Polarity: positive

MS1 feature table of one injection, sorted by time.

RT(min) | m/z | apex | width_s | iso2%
0.94 | 360.144 | 2.6e1 | 5 | -
0.94 | 1571.472 | 2.5e1 | 2 | -
0.94 | 367.100 | 2.4e1 | 5 | -
0.95 | 576.097 | 5.4e1 | 4 | -
0.95 | 448.168 | 5.2e1 | 4 | -
0.95 | 381.646 | 5.0e1 | 3 | -
0.95 | 306.132 | 3.7e1 | 4 | -
0.96 | 396.035 | 5.4e1 | 5 | -
0.96 | 134.043 | 5.0e1 | 5 | -
0.96 | 673.158 | 4.5e1 | 2 | -
0.96 | 558.086 | 4.2e1 | 2 | -
0.96 | 451.050 | 4.2e1 | 4 | -
0.96 | 775.122 | 3.9e1 | 6 | -
0.96 | 1141.228 | 7.2e1 | 4 | -
0.97 | 1139.235 | 7.3e1 | 4 | -
0.97 | 1201.230 | 7.3e1 | 6 | -
0.97 | 455.008 | 7.3e1 | 4 | -
0.97 | 776.111 | 5.2e1 | 3 | 32
0.97 | 1581.298 | 4.6e1 | 4 | -
0.97 | 1240.200 | 2.5e1 | 5 | -
0.97 | 904.048 | 1.7e1 | 5 | -
0.98 | 897.078 | 4.8e1 | 5 | -
0.99 | 229.152 | 5.0e1 | 3 | -
0.99 | 860.103 | 4.3e1 | 5 | -
0.99 | 613.150 | 2.9e1 | 3 | -
0.99 | 743.116 | 2.0e1 | 5 | -
0.99 | 679.075 | 1.6e1 | 4 | -
0.99 | 1337.156 | 1.5e1 | 3 | -
1.00 | 396.030 | 6.0e1 | 5 | -
1.00 | 554.949 | 3.1e1 | 5 | -
1.00 | 174.889 | 2.9e1 | 6 | -
1.00 | 210.940 | 2.6e1 | 4 | -
1.00 | 501.021 | 2.3e1 | 6 | -
1.00 | 435.020 | 2.0e1 | 7 | -
1.00 | 898.066 | 1.3e1 | 3 | -
1.00 | 105.108 | 1.1e1 | 3 | -
1.01 | 874.077 | 2.8e1 | 4 | -
1.01 | 995.036 | 1.8e1 | 4 | -
1.01 | 348.065 | 3.6e1 | 6 | -
1.01 | 275.993 | 3.3e1 | 5 | -
1.02 | 120.069 | 1.6e1 | 3 | -
1.03 | 134.046 | 3.6e1 | 7 | -
1.04 | 306.000 | 1.9e1 | 8 | -
1.04 | 106.044 | 1.0e1 | 4 | -
1.05 | 523.996 | 1.1e1 | 3 | -
1.06 | 460.201 | 2.4e1 | 3 | -
1.06 | 775.133 | 1.9e1 | 3 | -
1.07 | 247.037 | 5.0e1 | 9 | -
1.07 | 495.004 | 2.8e1 | 11 | -
1.07 | 519.013 | 2.0e1 | 3 | -
1.07 | 275.990 | 3.4e1 | 11 | -
1.07 | 230.987 | 2.5e1 | 5 | -
1.07 | 486.028 | 1.7e1 | 3 | -
1.07 | 115.036 | 1.7e1 | 5 | -
1.07 | 451.032 | 1.6e1 | 5 | -
1.08 | 494.008 | 2.3e1 | 5 | -
1.09 | 314.974 | 1.0e1 | 3 | -
1.10 | 169.013 | 4.2e1 | 9 | -
1.10 | 143.036 | 2.7e1 | 5 | -
1.10 | 113.961 | 1.1e1 | 6 | -
1.10 | 101.022 | 1.0e1 | 8 | -
1.11 | 264.024 | 3.0e1 | 8 | -
1.11 | 305.137 | 1.9e1 | 6 | -
1.12 | 243.992 | 1.6e1 | 5 | -
1.12 | 113.025 | 1.5e1 | 4 | -
1.14 | 205.945 | 2.1e1 | 7 | -
1.14 | 348.071 | 2.1e1 | 5 | -
1.15 | 184.075 | 1.3e1 | 4 | -
1.16 | 543.124 | 6.8e1 | 7 | -
1.16 | 127.042 | 2.3e1 | 3 | -
1.16 | 113.965 | 1.6e1 | 9 | -
1.18 | 143.032 | 2.1e1 | 4 | -
1.18 | 129.015 | 1.3e1 | 5 | -
1.19 | 363.003 | 3.0e1 | 6 | -
1.20 | 396.029 | 3.2e1 | 4 | -
1.20 | 495.017 | 1.4e1 | 6 | -
1.22 | 260.968 | 1.1e1 | 4 | -
1.23 | 383.081 | 4.6e1 | 5 | -
1.23 | 127.041 | 2.0e1 | 3 | -
1.23 | 128.951 | 2.0e1 | 6 | -
1.24 | 158.958 | 2.3e1 | 3 | -
1.24 | 130.967 | 1.5e1 | 6 | -
1.25 | 348.073 | 1.5e1 | 4 | -
1.25 | 245.113 | 1.4e1 | 3 | -
1.26 | 277.105 | 7.3e1 | 4 | -
1.26 | 514.127 | 3.3e1 | 4 | -
1.26 | 128.947 | 1.9e1 | 4 | -
1.27 | 113.964 | 2.2e1 | 5 | -
1.28 | 382.086 | 6.1e1 | 3 | -
1.28 | 174.070 | 2.5e1 | 2 | -
1.28 | 147.071 | 1.5e1 | 4 | -
1.29 | 141.956 | 3.1e1 | 8 | -
1.29 | 134.044 | 1.7e1 | 3 | -
1.29 | 145.048 | 1.1e1 | 6 | -
1.30 | 460.199 | 5.1e1 | 4 | -
1.31 | 136.058 | 6.2e1 | 3 | -
1.31 | 115.039 | 2.8e1 | 23 | -
1.31 | 152.055 | 2.8e1 | 5 | -
1.31 | 101.024 | 1.7e1 | 4 | -
1.31 | 259.961 | 1.2e1 | 3 | -
1.32 | 217.128 | 7.2e1 | 2 | -
1.32 | 136.062 | 5.2e1 | 5 | -
1.32 | 382.077 | 3.6e1 | 6 | -
1.32 | 386.020 | 2.9e1 | 6 | -
1.33 | 143.032 | 2.4e1 | 6 | -
1.34 | 148.059 | 3.8e1 | 6 | -
1.35 | 451.048 | 2.9e1 | 3 | -
1.36 | 157.011 | 3.0e1 | 12 | -
1.38 | 189.038 | 2.8e1 | 13 | -
1.39 | 139.004 | 6.3e1 | 3 | -
1.39 | 230.992 | 2.3e1 | 4 | -
1.40 | 134.046 | 1.9e1 | 7 | -
1.41 | 175.024 | 2.3e1 | 5 | -
1.41 | 128.953 | 2.1e1 | 11 | -
1.41 | 391.975 | 1.8e1 | 5 | -
1.42 | 104.053 | 3.2e1 | 5 | -
1.42 | 419.955 | 2.9e1 | 5 | -
1.42 | 418.948 | 1.1e1 | 4 | -
1.43 | 465.987 | 1.5e1 | 3 | -
1.43 | 152.056 | 1.4e1 | 4 | -
1.43 | 123.055 | 1.3e1 | 5 | -
1.43 | 134.039 | 1.3e1 | 5 | -
1.43 | 408.006 | 1.0e1 | 3 | -
1.44 | 562.141 | 1.0e1 | 6 | -
1.45 | 425.998 | 1.2e1 | 5 | -
1.46 | 141.961 | 3.4e1 | 11 | -
1.46 | 601.058 | 1.5e1 | 5 | -
1.47 | 113.021 | 5.2e1 | 7 | -
1.47 | 307.077 | 2.3e1 | 9 | -
1.47 | 308.083 | 2.0e1 | 3 | -
1.48 | 449.967 | 6.4e1 | 6 | -
1.48 | 141.014 | 4.4e1 | 5 | -
1.48 | 588.082 | 1.6e1 | 2 | -
1.49 | 143.033 | 4.6e1 | 7 | -
1.49 | 462.979 | 4.2e1 | 4 | -
1.49 | 320.140 | 1.6e1 | 3 | -
1.50 | 222.059 | 5.1e1 | 6 | -
1.50 | 141.018 | 4.5e1 | 3 | -
1.50 | 157.009 | 3.7e1 | 10 | -
1.51 | 125.023 | 5.4e1 | 6 | -
1.51 | 227.017 | 4.6e1 | 5 | -
1.51 | 405.983 | 5.1e1 | 6 | -
1.51 | 228.042 | 1.7e1 | 5 | -
1.52 | 170.022 | 1.0e1 | 2 | -
1.53 | 147.027 | 3.4e1 | 7 | -
1.53 | 391.970 | 3.0e1 | 7 | -
1.54 | 440.981 | 4.5e1 | 5 | -
1.54 | 409.020 | 3.2e1 | 6 | -
1.55 | 157.012 | 7.0e1 | 5 | -
1.55 | 111.008 | 5.9e1 | 8 | -
1.55 | 230.990 | 5.3e1 | 9 | -
1.55 | 248.031 | 3.0e1 | 4 | -
1.55 | 130.045 | 2.9e1 | 10 | -
1.55 | 130.016 | 1.5e1 | 4 | -
1.56 | 215.017 | 4.1e1 | 3 | -
1.56 | 175.021 | 2.7e1 | 3 | -
1.56 | 277.037 | 3.3e1 | 5 | -
1.56 | 589.063 | 1.7e1 | 4 | -
1.59 | 165.055 | 5.8e1 | 3 | -
1.60 | 128.951 | 2.4e1 | 14 | -
1.60 | 189.036 | 1.4e1 | 3 | -
1.61 | 289.983 | 1.2e1 | 4 | -
1.62 | 348.074 | 1.9e1 | 4 | -
1.62 | 188.088 | 1.3e1 | 7 | -
1.63 | 166.071 | 1.9e1 | 7 | -
1.65 | 143.031 | 1.2e1 | 4 | -
1.66 | 263.004 | 1.4e1 | 4 | -
1.66 | 153.040 | 1.0e1 | 3 | -
1.67 | 157.015 | 1.5e1 | 6 | -
1.68 | 169.009 | 1.4e1 | 3 | -
1.68 | 275.990 | 1.3e1 | 2 | -
1.70 | 130.050 | 3.6e1 | 10 | -
1.73 | 141.960 | 4.9e1 | 19 | -
1.73 | 337.084 | 4.3e1 | 2 | -
1.73 | 143.034 | 1.5e1 | 7 | -
1.74 | 170.076 | 1.8e1 | 6 | -
1.74 | 114.969 | 1.2e1 | 4 | -
1.75 | 170.081 | 2.0e1 | 6 | -
1.75 | 117.933 | 1.1e1 | 9 | -
1.76 | 158.961 | 4.6e1 | 10 | -
1.78 | 121.065 | 4.8e1 | 4 | -
1.79 | 391.010 | 1.1e1 | 3 | -
1.80 | 385.085 | 5.3e1 | 3 | -
1.80 | 190.069 | 1.6e1 | 3 | -
1.80 | 816.252 | 1.5e1 | 4 | -
1.80 | 127.039 | 1.4e1 | 9 | -
1.80 | 427.082 | 1.0e1 | 5 | -
1.82 | 229.156 | 6.4e1 | 4 | -
1.82 | 128.953 | 2.6e1 | 7 | -
1.82 | 189.037 | 1.1e1 | 2 | -
1.84 | 113.034 | 6.3e1 | 4 | -
1.84 | 130.966 | 3.4e1 | 8 | -
1.86 | 594.156 | 2.4e1 | 5 | -
1.86 | 148.052 | 1.2e1 | 3 | -
1.86 | 159.024 | 1.1e1 | 3 | -
1.87 | 229.154 | 6.8e1 | 16 | -
1.87 | 166.057 | 5.4e1 | 4 | -
1.87 | 189.956 | 3.6e1 | 3 | -
1.88 | 666.069 | 6.8e1 | 3 | -
1.88 | 119.049 | 4.6e1 | 4 | -
